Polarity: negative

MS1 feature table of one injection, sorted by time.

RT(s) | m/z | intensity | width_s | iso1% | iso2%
961 | 671.482 | 9.1e0 | 5 | - | -
961 | 368.970 | 7.1e0 | 4 | - | -
961 | 409.276 | 3.0e1 | 5 | - | -
962 | 184.865 | 3.2e1 | 4 | - | -
962 | 925.226 | 2.7e1 | 12 | - | -
963 | 236.821 | 1.9e1 | 14 | - | -
963 | 160.839 | 1.2e1 | 5 | - | -
964 | 293.183 | 3.3e1 | 5 | - | -
964 | 198.865 | 2.2e1 | 6 | - | -
964 | 521.315 | 2.1e1 | 4 | - | -
964 | 169.880 | 1.1e1 | 3 | - | -
964 | 306.757 | 1.0e1 | 5 | - | -
965 | 453.335 | 1.3e1 | 4 | - | -
965 | 290.789 | 9.1e0 | 6 | - | -
965 | 118.933 | 1.6e1 | 6 | - | -
965 | 219.843 | 1.1e1 | 7 | - | -
966 | 272.790 | 2.5e1 | 9 | - | -
966 | 263.165 | 1.8e1 | 10 | - | -
966 | 494.108 | 6.1e0 | 5 | - | -
967 | 160.841 | 1.5e1 | 5 | - | -
967 | 102.933 | 1.4e1 | 11 | - | -
967 | 806.637 | 1.2e1 | 9 | - | -
967 | 486.276 | 1.0e1 | 5 | - | -
967 | 717.559 | 9.7e0 | 4 | - | -
967 | 325.185 | 3.0e1 | 11 | - | -
967 | 451.331 | 1.9e1 | 6 | - | -
967 | 135.899 | 1.8e1 | 3 | - | -
967 | 627.415 | 1.4e1 | 2 | - | -
967 | 197.806 | 1.2e1 | 2 | - | -
967 | 965.389 | 6.1e0 | 5 | - | -
968 | 699.508 | 9.1e0 | 3 | - | -
968 | 926.226 | 1.9e1 | 6 | - | -
968 | 433.332 | 1.5e1 | 4 | - | -
968 | 613.415 | 1.3e1 | 7 | - | -
968 | 162.835 | 1.2e1 | 7 | - | -
968 | 327.257 | 1.1e1 | 4 | - | -
969 | 293.174 | 3.4e1 | 6 | - | -
970 | 197.812 | 1.9e1 | 3 | - | -
970 | 407.268 | 1.5e1 | 11 | - | -
970 | 641.436 | 1.3e1 | 4 | - | -
970 | 220.827 | 1.3e1 | 3 | - | -
970 | 406.674 | 7.1e0 | 7 | - | -
970 | 216.855 | 3.1e1 | 6 | - | -
970 | 763.557 | 2.1e1 | 3 | - | -
970 | 495.329 | 1.3e1 | 5 | - | -
970 | 599.421 | 1.2e1 | 5 | - | -
970 | 169.879 | 9.1e0 | 5 | - | -
971 | 709.544 | 1.8e1 | 4 | - | -
971 | 306.749 | 1.3e1 | 4 | - | -
971 | 485.295 | 3.7e1 | 6 | - | -
971 | 195.812 | 1.7e1 | 7 | - | -
971 | 368.983 | 1.0e1 | 4 | - | -
972 | 406.268 | 3.0e1 | 18 | - | -
972 | 234.818 | 3.2e1 | 3 | - | -
972 | 451.323 | 1.8e1 | 2 | - | -
972 | 273.790 | 7.7e0 | 3 | - | -
972 | 583.378 | 7.1e0 | 4 | - | -
973 | 272.795 | 1.4e1 | 3 | - | -
973 | 135.892 | 9.9e0 | 6 | - | -
974 | 714.184 | 1.9e1 | 4 | - | -
974 | 183.856 | 1.4e1 | 6 | - | -
974 | 132.923 | 7.1e0 | 4 | - | -
975 | 197.860 | 1.8e1 | 6 | - | -
975 | 172.869 | 9.0e0 | 4 | - | -
975 | 126.934 | 6.2e0 | 10 | - | -
975 | 465.331 | 2.3e1 | 10 | - | -
975 | 306.754 | 1.6e1 | 4 | - | -
976 | 467.327 | 2.5e1 | 4 | - | -
976 | 466.343 | 1.1e1 | 4 | - | -
976 | 293.181 | 3.2e1 | 9 | - | -
976 | 218.823 | 2.9e1 | 10 | - | -
977 | 713.176 | 2.9e1 | 5 | - | -
977 | 120.897 | 6.1e0 | 3 | - | -
977 | 114.933 | 2.6e1 | 12 | - | -
977 | 118.933 | 1.9e1 | 8 | - | -
977 | 185.868 | 9.1e0 | 4 | - | -
977 | 668.534 | 8.2e0 | 3 | - | -
978 | 453.335 | 2.6e1 | 3 | - | -
978 | 742.426 | 2.5e1 | 5 | - | -
978 | 681.526 | 1.4e1 | 4 | - | -
978 | 599.356 | 9.0e0 | 4 | - | -
979 | 325.189 | 2.8e1 | 3 | - | -
979 | 293.177 | 2.8e1 | 6 | - | -
979 | 805.620 | 2.3e1 | 18 | - | -
979 | 627.441 | 2.0e1 | 6 | - | -
979 | 135.893 | 1.2e1 | 5 | - | -
979 | 339.196 | 9.1e0 | 4 | - | -
979 | 144.925 | 3.7e1 | 10 | - | -
979 | 574.451 | 2.5e1 | 7 | - | -
979 | 197.813 | 1.8e1 | 4 | - | -
979 | 160.842 | 1.5e1 | 3 | - | -
980 | 574.438 | 2.3e1 | 5 | - | -
980 | 667.509 | 1.8e1 | 6 | 45 | -
980 | 123.901 | 1.1e1 | 2 | - | -
980 | 636.251 | 1.4e1 | 3 | - | -
980 | 810.415 | 6.1e0 | 4 | - | -
981 | 457.315 | 5.5e0 | 3 | - | -
981 | 125.931 | 3.5e1 | 11 | - | -
981 | 235.822 | 8.1e0 | 4 | - | -
982 | 902.676 | 1.8e1 | 4 | - | -
982 | 407.272 | 1.4e1 | 4 | - | -
982 | 339.207 | 9.1e0 | 6 | - | -
983 | 585.386 | 7.5e0 | 4 | - | -
984 | 485.283 | 2.4e1 | 6 | - | -
984 | 806.623 | 1.7e1 | 10 | - | -
984 | 219.844 | 8.4e0 | 3 | - | -
985 | 184.870 | 3.5e1 | 4 | - | -
986 | 805.609 | 3.1e1 | 9 | - | -
986 | 425.357 | 2.1e1 | 5 | - | -
986 | 764.571 | 1.6e1 | 8 | - | -
986 | 717.539 | 1.1e1 | 5 | - | -
986 | 693.501 | 5.1e0 | 2 | - | -
986 | 713.176 | 2.3e1 | 4 | - | -
986 | 709.562 | 1.3e1 | 6 | - | -
986 | 220.816 | 1.1e1 | 4 | - | -
986 | 208.824 | 1.0e1 | 5 | - | -
986 | 705.464 | 9.2e0 | 4 | - | -
986 | 185.864 | 9.1e0 | 6 | - | -
986 | 150.886 | 6.2e0 | 6 | - | -
986 | 618.955 | 4.1e0 | 3 | - | -
987 | 692.528 | 1.2e1 | 5 | - | -
987 | 926.223 | 1.7e1 | 5 | - | -
988 | 763.578 | 3.6e1 | 3 | - | -
988 | 757.431 | 3.6e1 | 3 | - | -
988 | 125.926 | 2.8e1 | 8 | - | -
988 | 169.881 | 1.0e1 | 4 | - | -
988 | 925.235 | 2.6e1 | 7 | - | -
988 | 197.810 | 2.0e1 | 5 | - | -
988 | 135.896 | 1.6e1 | 3 | - | -
988 | 162.839 | 1.6e1 | 6 | - | -
989 | 132.922 | 1.0e1 | 4 | - | -
989 | 759.603 | 9.1e0 | 4 | - | -
989 | 845.588 | 8.1e0 | 4 | - | -
989 | 184.864 | 3.2e1 | 6 | - | -
989 | 222.847 | 1.4e1 | 3 | - | -
989 | 466.338 | 9.1e0 | 3 | - | -
990 | 645.521 | 6.1e0 | 5 | - | -
990 | 141.923 | 9.9e0 | 6 | - | -
990 | 747.413 | 6.1e0 | 5 | - | -
991 | 114.936 | 1.7e1 | 4 | - | -
991 | 712.489 | 1.5e1 | 5 | - | -
991 | 510.325 | 1.0e1 | 3 | - | -
991 | 155.868 | 5.1e0 | 2 | - | -
991 | 806.641 | 2.3e1 | 7 | - | -
992 | 713.172 | 2.4e1 | 6 | - | -
992 | 293.181 | 2.4e1 | 12 | - | -
992 | 763.580 | 3.4e1 | 5 | - | -
992 | 120.996 | 2.6e1 | 4 | - | -
992 | 263.158 | 2.5e1 | 5 | - | -
992 | 711.497 | 2.4e1 | 4 | - | -
992 | 162.842 | 1.9e1 | 4 | - | -
992 | 806.633 | 1.9e1 | 3 | - | -
993 | 902.662 | 1.8e1 | 5 | - | -
993 | 197.809 | 1.7e1 | 6 | - | -
993 | 183.847 | 4.1e0 | 4 | - | -
993 | 144.925 | 3.3e1 | 5 | - | -
993 | 925.212 | 2.7e1 | 5 | - | -
993 | 524.343 | 2.6e1 | 5 | - | -
994 | 713.184 | 3.3e1 | 6 | 55 | -
994 | 926.239 | 2.1e1 | 8 | - | -
994 | 132.872 | 1.2e1 | 3 | - | -
995 | 465.328 | 3.1e1 | 5 | - | -
995 | 184.865 | 2.9e1 | 18 | - | -
995 | 549.457 | 9.1e0 | 4 | - | -
995 | 118.929 | 6.6e0 | 4 | - | -
996 | 901.682 | 2.8e1 | 2 | - | -
996 | 222.840 | 1.1e1 | 4 | - | -
996 | 486.294 | 8.1e0 | 6 | - | -
996 | 521.317 | 5.4e0 | 4 | - | -
996 | 277.151 | 4.1e0 | 4 | - | -
997 | 573.421 | 2.9e1 | 3 | - | -
997 | 696.548 | 8.1e0 | 4 | - | -
998 | 684.512 | 2.5e1 | 5 | - | -
998 | 263.163 | 1.9e1 | 6 | - | -
998 | 903.702 | 7.1e0 | 3 | - | -
998 | 691.541 | 1.8e1 | 3 | - | -
999 | 325.181 | 2.1e1 | 7 | - | -
999 | 902.673 | 2.0e1 | 3 | - | -
999 | 198.859 | 1.9e1 | 4 | - | -
999 | 236.820 | 1.7e1 | 8 | - | -
999 | 135.897 | 1.6e1 | 7 | - | -
999 | 811.174 | 7.0e0 | 3 | - | -
1000 | 765.581 | 1.8e1 | 3 | - | -
1001 | 901.669 | 3.2e1 | 11 | - | -
1001 | 759.621 | 1.2e1 | 8 | - | -
1001 | 465.345 | 3.2e1 | 6 | - | -
1001 | 102.935 | 1.3e1 | 8 | - | -
1001 | 118.923 | 1.1e1 | 5 | - | -
1001 | 132.990 | 9.1e0 | 5 | - | -
1002 | 201.857 | 3.3e1 | 4 | - | -
1002 | 713.175 | 3.0e1 | 7 | - | -
1002 | 236.823 | 1.7e1 | 3 | - | -
1002 | 277.148 | 1.2e1 | 5 | - | -
1003 | 125.929 | 2.0e1 | 6 | - | -
1003 | 220.829 | 1.4e1 | 5 | - | -
1003 | 696.547 | 1.2e1 | 4 | - | -
1003 | 467.325 | 3.0e1 | 4 | - | -
1004 | 718.557 | 8.9e0 | 5 | - | -
1004 | 806.636 | 2.8e1 | 7 | - | -
1004 | 764.588 | 2.8e1 | 7 | - | -
1004 | 902.692 | 1.5e1 | 5 | - | -
1004 | 692.539 | 1.3e1 | 9 | - | -
1005 | 637.156 | 1.4e1 | 3 | - | -
1005 | 102.934 | 1.5e1 | 3 | - | -
1005 | 667.492 | 1.4e1 | 5 | - | -
1005 | 1093.127 | 5.1e0 | 4 | - | -
1006 | 144.925 | 3.3e1 | 3 | - | -
1006 | 691.537 | 3.1e1 | 23 | - | -
1006 | 917.672 | 8.4e0 | 7 | - | -
1006 | 118.933 | 1.0e1 | 4 | - | -
1007 | 807.621 | 2.3e1 | 4 | - | -
1007 | 182.987 | 1.6e1 | 12 | - | -
1007 | 902.675 | 1.6e1 | 3 | - | -
1007 | 568.453 | 7.1e0 | 5 | - | -
1007 | 185.857 | 6.1e0 | 5 | - | -
1008 | 682.532 | 1.2e1 | 6 | - | -
1008 | 789.212 | 1.2e1 | 4 | - | -
1008 | 160.923 | 8.4e0 | 4 | - | -
1009 | 184.867 | 1.9e1 | 4 | - | -
1009 | 202.863 | 1.6e1 | 7 | - | -
1009 | 437.341 | 1.5e1 | 4 | - | -
1010 | 495.319 | 1.9e1 | 4 | - | -
1010 | 714.167 | 1.1e1 | 3 | - | -
1010 | 819.643 | 6.3e0 | 5 | - | -
1011 | 135.893 | 2.3e1 | 6 | - | -
1011 | 709.544 | 1.8e1 | 4 | - | -
1011 | 236.821 | 1.7e1 | 8 | - | -
1011 | 637.149 | 1.7e1 | 4 | - | -
1011 | 265.152 | 1.4e1 | 4 | - | -
1011 | 102.940 | 9.8e0 | 4 | - | -
1011 | 406.271 | 3.1e1 | 15 | - | -
1011 | 572.441 | 3.1e1 | 4 | - | -
1011 | 195.814 | 9.1e0 | 3 | - | -
1012 | 759.637 | 1.6e1 | 2 | - | -
1012 | 132.867 | 9.1e0 | 7 | - | -
1012 | 713.490 | 2.4e1 | 4 | - | -
1013 | 764.584 | 2.8e1 | 9 | - | -
1013 | 102.930 | 1.5e1 | 3 | - | -
1013 | 482.328 | 1.5e1 | 6 | - | -
1013 | 640.458 | 1.0e1 | 7 | - | -
1013 | 145.928 | 8.0e0 | 5 | - | -
1013 | 473.246 | 6.1e0 | 4 | - | -
1013 | 899.583 | 5.1e0 | 4 | - | -
1013 | 519.367 | 4.1e0 | 4 | - | -
1014 | 901.676 | 1.7e1 | 6 | 59 | 64
1014 | 486.274 | 6.7e0 | 5 | - | -
1015 | 263.166 | 2.5e1 | 6 | - | -
1015 | 669.509 | 2.4e1 | 7 | - | -
1015 | 917.666 | 1.0e1 | 8 | - | -
1015 | 599.412 | 8.1e0 | 4 | - | -
1015 | 808.586 | 8.1e0 | 5 | - | -
1015 | 738.614 | 6.1e0 | 3 | - | -
1015 | 425.359 | 5.8e0 | 4 | - | -
1016 | 577.444 | 1.7e1 | 3 | 47 | -
1016 | 754.515 | 6.1e0 | 4 | - | -
1017 | 692.516 | 1.9e1 | 4 | - | -
1017 | 684.489 | 1.8e1 | 4 | - | -
1017 | 668.515 | 8.1e0 | 6 | - | -
1017 | 764.570 | 2.9e1 | 5 | - | -
1017 | 349.240 | 6.8e0 | 5 | - | -
1018 | 485.289 | 3.2e1 | 8 | - | -
1018 | 182.990 | 1.6e1 | 4 | - | -
1018 | 533.452 | 7.1e0 | 4 | - | -
1019 | 820.591 | 7.4e0 | 5 | - | -
1019 | 927.251 | 7.1e0 | 3 | - | -
1019 | 819.536 | 1.4e1 | 4 | - | -
1020 | 794.499 | 2.0e1 | 3 | - | -
1020 | 216.853 | 1.9e1 | 3 | - | -
1020 | 293.182 | 1.7e1 | 7 | - | -
1020 | 737.352 | 1.2e1 | 3 | - | -
1020 | 807.634 | 2.3e1 | 9 | - | -
1020 | 195.820 | 1.4e1 | 5 | - | -
1021 | 453.314 | 8.1e0 | 4 | - | -
1021 | 713.189 | 3.5e1 | 11 | - | -
1021 | 925.227 | 2.6e1 | 5 | - | -
1021 | 132.869 | 2.0e1 | 4 | - | -
1021 | 160.845 | 2.0e1 | 5 | - | -
1021 | 637.147 | 1.4e1 | 6 | - | -
1021 | 178.845 | 1.4e1 | 7 | - | -
1021 | 407.278 | 1.2e1 | 4 | - | -
1022 | 684.509 | 2.3e1 | 3 | - | -
1022 | 123.899 | 1.3e1 | 4 | - | -
1022 | 221.816 | 9.1e0 | 3 | - | -
1023 | 118.901 | 3.4e1 | 19 | - | -
1023 | 162.836 | 2.0e1 | 3 | - | -
1023 | 473.253 | 1.2e1 | 8 | - | -
1023 | 741.441 | 8.6e0 | 3 | - | -
1023 | 902.656 | 1.7e1 | 6 | - | -
1023 | 120.901 | 1.6e1 | 8 | - | -
1023 | 162.841 | 1.2e1 | 5 | - | -
1023 | 555.300 | 1.1e1 | 3 | - | -
1023 | 805.223 | 1.0e1 | 6 | - | -
1023 | 542.439 | 9.1e0 | 4 | - | -
1023 | 421.229 | 9.1e0 | 4 | - | -
1024 | 713.178 | 3.4e1 | 15 | - | -
1024 | 925.241 | 3.0e1 | 9 | - | -
1024 | 220.825 | 2.6e1 | 5 | - | -
1024 | 150.889 | 1.7e1 | 3 | - | -
1024 | 198.867 | 1.5e1 | 7 | - | -
1024 | 777.572 | 1.5e1 | 5 | - | -
1024 | 485.281 | 3.3e1 | 3 | - | -
1024 | 184.863 | 2.7e1 | 6 | - | -
1024 | 915.670 | 1.6e1 | 4 | - | -
1024 | 137.894 | 1.5e1 | 7 | - | -
1025 | 901.665 | 1.8e1 | 6 | - | -
1025 | 982.582 | 1.8e1 | 5 | - | -
1025 | 612.412 | 1.0e1 | 5 | - | -
1025 | 325.185 | 2.3e1 | 4 | - | -
1025 | 981.601 | 1.9e1 | 3 | - | -
1025 | 339.205 | 1.5e1 | 6 | - | -
1026 | 572.436 | 2.7e1 | 4 | - | -
1026 | 235.821 | 1.6e1 | 4 | - | -
1026 | 438.354 | 1.5e1 | 4 | - | -
1026 | 917.686 | 9.1e0 | 4 | - | -
1027 | 182.988 | 1.7e1 | 3 | - | -
1027 | 775.594 | 5.1e0 | 4 | - | -
1027 | 236.819 | 3.0e1 | 8 | - | -
1027 | 184.866 | 2.1e1 | 8 | - | -
1027 | 714.177 | 1.7e1 | 4 | - | -
1027 | 727.492 | 8.1e0 | 4 | - | -
1027 | 569.447 | 8.1e0 | 5 | - | -
1028 | 483.335 | 3.3e1 | 4 | - | -
1028 | 263.167 | 2.4e1 | 6 | - | -
1028 | 222.845 | 1.7e1 | 3 | - | -
1028 | 627.454 | 1.2e1 | 5 | - | -
1028 | 613.427 | 1.4e1 | 4 | - | -
1028 | 568.977 | 4.1e0 | 5 | - | -
1029 | 649.250 | 1.8e1 | 6 | - | -
1029 | 646.548 | 1.0e1 | 3 | - | -
1029 | 764.575 | 3.7e1 | 5 | 41 | -
1029 | 585.387 | 1.6e1 | 5 | - | -
1029 | 495.309 | 1.3e1 | 5 | - | -
1029 | 168.989 | 1.1e1 | 5 | - | -
1030 | 325.190 | 2.2e1 | 4 | - | -
1030 | 118.927 | 1.3e1 | 4 | - | -
1030 | 185.865 | 8.1e0 | 7 | - | -
1030 | 698.519 | 1.7e1 | 8 | - | -
1030 | 654.493 | 1.2e1 | 4 | - | -
1031 | 760.625 | 1.5e1 | 6 | - | -
1032 | 198.857 | 1.5e1 | 3 | - | -
1032 | 178.847 | 7.3e0 | 5 | - | -
1032 | 571.364 | 1.8e1 | 4 | - | -
1032 | 795.605 | 1.2e1 | 4 | - | -
1032 | 1002.261 | 1.0e1 | 4 | - | -
1032 | 756.557 | 5.2e0 | 3 | - | -
1033 | 527.443 | 3.5e1 | 7 | - | -
1033 | 485.288 | 2.9e1 | 7 | - | -
1033 | 775.547 | 8.1e0 | 4 | - | -
1033 | 256.095 | 8.1e0 | 3 | - | -
1033 | 467.322 | 2.2e1 | 3 | - | -
1033 | 137.893 | 1.4e1 | 5 | - | -
1033 | 195.816 | 1.3e1 | 4 | - | -
1034 | 132.927 | 6.6e0 | 5 | - | -
1034 | 759.623 | 2.6e1 | 8 | - | -
1034 | 795.570 | 2.4e1 | 6 | - | -
1034 | 1001.273 | 1.2e1 | 4 | - | -
1034 | 715.482 | 8.1e0 | 7 | - | -
1035 | 719.580 | 1.2e1 | 4 | - | -
1035 | 497.324 | 7.1e0 | 4 | - | -
1036 | 132.869 | 1.8e1 | 5 | - | -
1036 | 235.824 | 1.6e1 | 4 | - | -
1036 | 132.898 | 2.6e1 | 3 | - | -
1037 | 473.275 | 2.0e1 | 4 | - | -
1037 | 794.419 | 7.1e0 | 4 | - | -
1037 | 719.601 | 9.1e0 | 6 | - | -
1037 | 775.558 | 7.1e0 | 4 | - | -
1038 | 452.349 | 3.2e1 | 5 | - | -
1038 | 197.859 | 1.2e1 | 5 | - | -
1038 | 120.896 | 9.1e0 | 9 | - | -
1038 | 293.180 | 1.6e1 | 4 | - | -
1038 | 150.893 | 1.3e1 | 4 | - | -
1038 | 887.634 | 1.1e1 | 5 | - | -
1038 | 216.854 | 1.1e1 | 4 | - | -
1038 | 770.478 | 8.1e0 | 4 | - | -
1038 | 264.167 | 6.2e0 | 4 | - | -
1039 | 682.537 | 2.1e1 | 4 | - | -
1039 | 618.979 | 4.9e0 | 5 | - | -
1039 | 717.574 | 2.6e1 | 4 | - | -
1039 | 695.553 | 1.8e1 | 6 | - | -
1039 | 926.215 | 1.5e1 | 4 | - | -
1040 | 765.584 | 2.2e1 | 6 | - | -
1040 | 119.903 | 6.9e0 | 4 | - | -
1040 | 118.904 | 3.0e1 | 4 | - | -
1040 | 222.838 | 2.1e1 | 5 | - | -
1040 | 903.693 | 5.1e0 | 5 | - | -
1041 | 573.434 | 9.1e0 | 5 | - | -
1041 | 486.291 | 9.1e0 | 4 | - | -
1042 | 684.515 | 1.7e1 | 5 | - | -
1042 | 182.985 | 1.6e1 | 5 | - | -
1042 | 916.672 | 1.6e1 | 5 | - | -
1042 | 572.427 | 1.7e1 | 7 | - | -
1042 | 195.811 | 1.2e1 | 4 | - | -
1043 | 759.607 | 2.7e1 | 12 | - | -
1043 | 132.898 | 2.0e1 | 5 | - | -
1043 | 718.582 | 1.4e1 | 7 | - | -
1043 | 811.177 | 7.1e0 | 4 | - | -
1043 | 485.291 | 3.4e1 | 4 | - | -
1043 | 236.816 | 2.9e1 | 8 | - | -
1043 | 265.148 | 1.0e1 | 4 | - | -
1044 | 407.273 | 2.9e1 | 5 | - | -
